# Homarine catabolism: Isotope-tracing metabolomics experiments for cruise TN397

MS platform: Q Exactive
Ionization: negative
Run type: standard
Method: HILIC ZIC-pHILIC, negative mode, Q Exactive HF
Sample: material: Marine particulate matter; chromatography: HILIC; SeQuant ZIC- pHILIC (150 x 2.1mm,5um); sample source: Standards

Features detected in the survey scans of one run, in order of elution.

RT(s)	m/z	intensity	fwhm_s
125	89.013	2.6e5	5
125	119.024	2.5e5	5
125	158.046	2.2e5	5
125	135.055	2.1e5	5
125	187.062	1.9e5	5
125	108.039	1.9e5	5
125	120.019	1.9e5	4
125	174.078	1.8e5	6
125	160.051	1.7e5	5
125	93.019	1.6e5	6
125	117.019	1.6e5	4
125	200.094	1.6e5	7
125	184.062	1.5e5	5
125	135.030	1.5e5	5
125	112.051	1.5e5	4
125	137.035	1.5e5	5
125	216.089	1.5e5	6
125	204.089	1.5e5	5
125	122.071	1.4e5	5
125	165.077	1.4e5	12
125	147.030	1.4e5	5
125	188.093	1.4e5	6
125	146.046	1.3e5	5
125	185.083	1.3e5	5
125	119.035	1.2e5	8
125	149.082	1.2e5	5
125	151.062	1.2e5	4
125	150.030	1.1e5	8
125	225.089	1.1e5	8
125	164.046	1.1e5	4
125	151.050	1.1e5	3
125	123.019	1.0e5	3
125	143.035	1.0e5	6
125	176.093	9.8e4	7
125	201.078	9.6e4	13
125	115.029	9.6e4	6
125	159.030	9.4e4	5
125	176.057	9.2e4	12
125	138.030	8.5e4	37
125	137.046	8.0e4	12
125	170.047	7.3e4	12
125	125.071	6.8e4	11
125	147.056	6.6e4	5
125	172.070	6.3e4	6
125	203.093	6.1e4	8
125	169.051	6.0e4	9
125	128.034	5.6e4	49
125	96.019	5.6e4	17
125	154.061	5.5e4	10
125	116.933	5.5e4	5
126	114.935	1.2e5	9
126	100.003	6.4e4	19
126	61.222	5.2e4	8
127	241.073	8.9e4	10
128	61.036	1.2e5	5
128	99.055	5.0e4	16
129	93.027	5.2e4	24
130	176.082	7.1e4	14
130	202.072	2.1e5	5
133	237.124	3.7e5	141
133	169.014	1.3e5	9
133	115.006	4.1e4	11
134	74.990	4.5e5	5
134	92.021	4.0e5	5
134	76.987	3.1e5	10
134	93.018	2.5e5	5
134	213.074	1.2e5	34
135	153.981	3.8e5	5
135	334.100	1.2e5	5
135	235.121	9.9e4	20
135	115.050	6.3e4	31
135	157.011	5.8e4	20
136	117.055	1.4e5	5
136	61.027	1.3e5	7
136	129.055	1.1e5	5
136	84.044	1.1e5	7
136	117.019	7.8e4	19
137	112.039	1.7e5	5
137	293.176	8.1e4	9
138	188.056	3.7e5	4
138	102.055	3.0e5	70
139	169.098	2.4e5	21
140	164.082	5.7e4	12
141	110.024	5.3e4	30
141	96.984	4.6e4	23
142	100.003	6.4e4	11
142	248.766	6.3e4	7
142	101.035	5.2e4	9
142	78.918	4.8e4	20
142	471.944	4.1e4	12
143	143.107	1.1e5	6
144	117.091	8.1e4	46
144	473.283	6.8e4	7
144	90.970	5.6e4	16
144	165.040	4.3e4	11
145	88.039	4.3e4	11
145	146.965	4.2e4	13
146	152.038	1.4e5	10
146	109.028	8.5e4	10
146	72.992	7.3e4	29
146	188.093	7.3e4	43
146	119.035	5.3e4	13
146	210.079	4.7e4	17
147	115.039	1.1e5	15
147	83.043	5.4e4	7
148	114.934	5.1e4	17
149	61.004	8.2e4	26
149	239.113	4.4e4	30
149	80.011	4.1e4	9
150	117.020	5.0e4	11
152	249.178	5.3e4	5
152	103.039	4.9e4	30
154	136.990	8.8e4	12
154	337.906	5.8e4	12
155	114.935	1.7e5	10
155	116.933	7.9e4	18
156	164.046	6.7e4	23
156	112.051	6.6e4	14
156	199.073	6.4e4	7
156	88.039	6.4e4	28
156	117.045	5.5e4	18
156	179.057	4.2e4	17
157	100.003	4.7e4	17
159	214.080	7.5e4	11
160	100.985	8.0e4	34
161	172.957	4.4e4	11
162	61.036	1.5e5	5
162	101.035	5.5e4	22
162	82.048	4.8e4	6
163	123.011	3.9e5	15
163	137.046	6.5e4	26
164	122.035	3.0e5	30
164	123.067	1.4e5	23
164	94.040	1.1e5	5
164	61.027	8.9e4	19
164	140.046	8.4e4	28
165	157.051	3.4e5	20
165	225.089	8.1e4	23
165	146.046	7.2e4	7
165	191.093	6.3e4	32
165	125.071	4.7e4	28
166	121.040	4.1e5	21
166	116.024	2.0e5	9
166	119.060	1.4e5	21
166	213.089	7.4e4	13
166	188.057	6.5e4	19
166	169.051	6.4e4	18
166	222.970	5.8e4	23
166	93.019	5.5e4	12
166	74.024	3.9e5	41
166	210.059	1.6e5	34
166	151.062	9.1e4	20
166	123.019	8.9e4	12
166	135.030	8.0e4	42
166	201.078	7.9e4	25
166	199.073	6.9e4	16
166	228.089	6.4e4	27
166	150.030	6.4e4	14
167	123.011	3.7e5	6
167	203.093	6.3e4	28
167	249.178	6.1e4	7
167	212.236	5.3e4	6
168	155.036	5.1e4	33
168	211.074	4.8e4	20
169	248.766	7.0e4	20
169	117.020	6.2e4	12
169	128.034	5.9e4	24
171	94.040	9.7e4	16
171	117.045	6.1e4	15
171	154.062	5.6e4	12
171	211.912	5.4e4	10
172	124.051	3.8e5	27
172	114.935	1.0e5	13
173	131.053	2.1e5	24
173	173.083	1.7e5	23
173	91.039	5.3e4	35
174	142.040	8.5e4	39
174	228.070	6.3e4	30
174	181.050	5.7e4	11
174	196.063	5.3e4	16
174	238.128	5.2e4	29
174	187.073	5.0e4	9
174	119.043	4.3e4	12
175	173.046	9.2e4	26
175	115.029	9.1e4	28
175	156.056	8.5e4	25
175	158.072	6.8e4	41
175	146.054	6.5e4	25
175	146.046	6.3e4	14
175	239.107	5.5e4	45
175	178.073	5.4e4	7
175	126.066	4.7e4	13
176	336.328	9.2e4	34
176	164.082	8.1e4	39
176	96.019	5.7e4	8
177	170.996	8.1e4	66
177	61.007	5.5e4	21
177	210.078	7.5e4	18
177	94.004	7.0e4	14
177	119.035	6.8e4	17
177	121.059	5.4e4	40
177	126.030	5.0e4	8
177	179.057	5.0e4	9
177	189.089	4.5e4	5
177	237.089	4.3e4	9
178	66.009	4.4e5	12
178	76.987	2.7e5	11
178	176.082	7.9e4	10
179	123.011	3.4e5	33
179	152.046	7.0e4	25
179	204.089	5.7e4	10
179	221.155	5.5e4	52
179	138.940	5.5e4	12
179	239.113	4.4e4	7
181	437.087	4.5e4	23
182	214.081	1.1e5	40
182	78.918	6.3e4	6
183	76.003	1.3e5	12
183	141.001	1.0e5	37
183	80.024	7.4e4	7
183	115.050	7.2e4	29
183	129.055	5.0e4	17
184	122.035	3.4e5	8
184	116.024	2.1e5	25
184	134.071	1.9e5	5
184	162.067	1.9e5	13
184	172.957	5.2e4	4
184	473.284	4.9e4	11
185	76.987	4.8e5	5
185	95.013	1.2e5	20
185	139.937	1.1e5	42
185	87.019	8.3e4	50
185	171.138	7.1e4	47
185	248.767	6.7e4	6
185	117.928	6.7e4	74
185	166.998	6.4e4	14
185	96.044	5.8e4	13
185	204.089	4.8e4	8
186	112.014	5.4e4	28
187	226.971	4.3e4	4
188	82.953	2.3e5	7
188	151.003	1.7e5	15
188	84.950	1.2e5	7
188	61.003	9.6e4	9
189	110.032	1.4e5	16
189	61.027	1.1e5	34
190	61.037	9.3e4	8
190	293.176	6.7e4	27
190	149.083	6.3e4	38
190	150.030	5.9e4	10
192	186.078	2.9e5	7
192	123.008	1.3e5	17
192	94.040	1.1e5	9
192	139.050	7.0e4	29
192	169.014	6.7e4	26
192	199.073	6.1e4	13
194	239.140	6.7e4	45
194	238.128	5.6e4	8
194	222.970	5.4e4	14
195	181.050	5.4e4	6
196	61.115	2.2e5	26
196	61.004	1.3e5	15
196	199.170	8.1e4	39
197	117.019	9.2e4	26
197	146.054	8.4e4	14
197	155.036	6.1e4	7
197	85.003	4.6e4	5
197	219.000	7.2e4	12
197	129.055	5.2e4	11
197	116.034	5.2e4	8
198	122.035	4.1e5	9
198	109.051	1.0e5	6
198	93.028	9.5e4	8
198	149.082	7.6e4	13
198	125.071	7.1e4	26
198	221.154	5.7e4	11
198	189.089	5.0e4	12
200	208.921	1.2e5	16
200	81.952	1.0e5	21
200	142.040	8.4e4	28
200	115.050	6.6e4	8
200	93.020	4.9e4	5
201	128.034	5.0e4	8
202	109.995	2.0e5	16
202	240.982	8.1e4	16
203	76.987	3.4e5	20
203	213.089	1.1e5	20
203	135.970	9.8e4	30
203	203.093	6.6e4	26
204	111.000	1.5e5	21
204	320.085	1.2e5	20
204	176.082	8.4e4	12
205	114.935	1.2e5	54
205	61.036	1.0e5	25
205	214.080	8.2e4	11
205	300.979	4.4e4	7
206	108.935	8.6e4	17
206	248.767	8.5e4	16
206	249.177	7.6e4	11
206	211.912	5.3e4	11
206	72.992	5.3e4	11
207	68.024	9.2e4	6
207	110.024	7.2e4	12
207	140.046	6.2e4	17
207	179.057	6.1e4	6
207	132.031	6.1e4	6
207	164.046	6.0e4	14
207	94.004	4.8e4	6
208	122.035	3.7e5	12
208	239.140	7.2e4	5
208	100.003	5.9e4	28
209	133.038	2.1e5	12
209	191.093	8.9e4	22
209	117.091	7.2e4	29
209	105.982	4.3e4	5
210	258.067	2.3e5	14
212	138.940	4.5e4	7
213	129.055	5.8e4	6
214	149.059	1.8e5	18
214	211.058	1.4e5	10
214	176.082	4.7e4	7
215	111.936	6.9e4	9
215	239.113	4.2e4	18
216	61.004	9.1e4	25
217	315.088	1.1e5	16
217	176.057	6.2e4	12
220	94.040	1.6e5	5
220	61.027	1.2e5	21
221	214.081	9.9e4	32
221	213.074	9.2e4	5
221	91.039	6.9e4	49
222	226.830	2.6e5	9
222	167.017	7.6e4	19
223	61.001	4.3e5	14
223	113.035	2.2e5	5
223	135.055	2.1e5	12
223	152.046	2.0e5	6
223	133.039	2.0e5	13
223	123.011	1.9e5	16
223	216.089	1.8e5	5
223	119.024	1.7e5	6
223	187.062	1.6e5	15
223	213.089	1.4e5	17
223	93.020	1.3e5	7
223	230.105	1.1e5	8
223	201.078	1.1e5	27
223	119.035	8.3e4	8
223	179.997	7.9e4	15
223	103.029	5.5e4	9
224	96.056	5.1e5	30
224	171.067	5.0e5	19
224	65.997	5.0e5	5
224	69.008	4.9e5	5
224	157.051	4.9e5	16
224	135.067	4.6e5	5
224	177.078	4.6e5	4
224	134.071	4.6e5	5
224	112.051	4.5e5	4
224	108.019	4.5e5	4
224	84.019	4.3e5	5
224	186.078	4.1e5	8
224	99.019	4.0e5	17
224	162.067	4.0e5	4
224	175.062	3.9e5	6
224	149.046	3.8e5	11
224	121.040	3.6e5	4
224	173.083	3.5e5	4
224	116.024	3.4e5	19
224	146.072	3.4e5	8
224	172.062	3.3e5	5
224	104.024	3.2e5	6
224	98.024	3.1e5	6
224	189.078	3.0e5	4
224	161.046	2.9e5	4
224	98.035	2.9e5	5
224	144.056	2.9e5	5
224	123.067	2.8e5	9
224	161.083	2.8e5	6
224	94.040	2.7e5	5
224	162.078	2.5e5	4
224	165.077	2.5e5	6
224	137.046	2.4e5	6
224	80.024	2.2e5	6
224	85.040	2.1e5	5
224	200.094	2.1e5	4
224	160.051	2.1e5	6
224	160.062	2.1e5	7
224	94.029	2.0e5	5
224	164.082	1.9e5	4
224	94.004	1.9e5	7
224	140.046	1.9e5	6
224	117.019	1.8e5	6
224	100.039	1.8e5	6
224	190.073	1.8e5	6
224	138.030	1.7e5	6
224	137.035	1.7e5	15
224	202.073	1.6e5	5
224	122.071	1.6e5	6
224	179.057	1.6e5	6
224	96.008	1.6e5	7
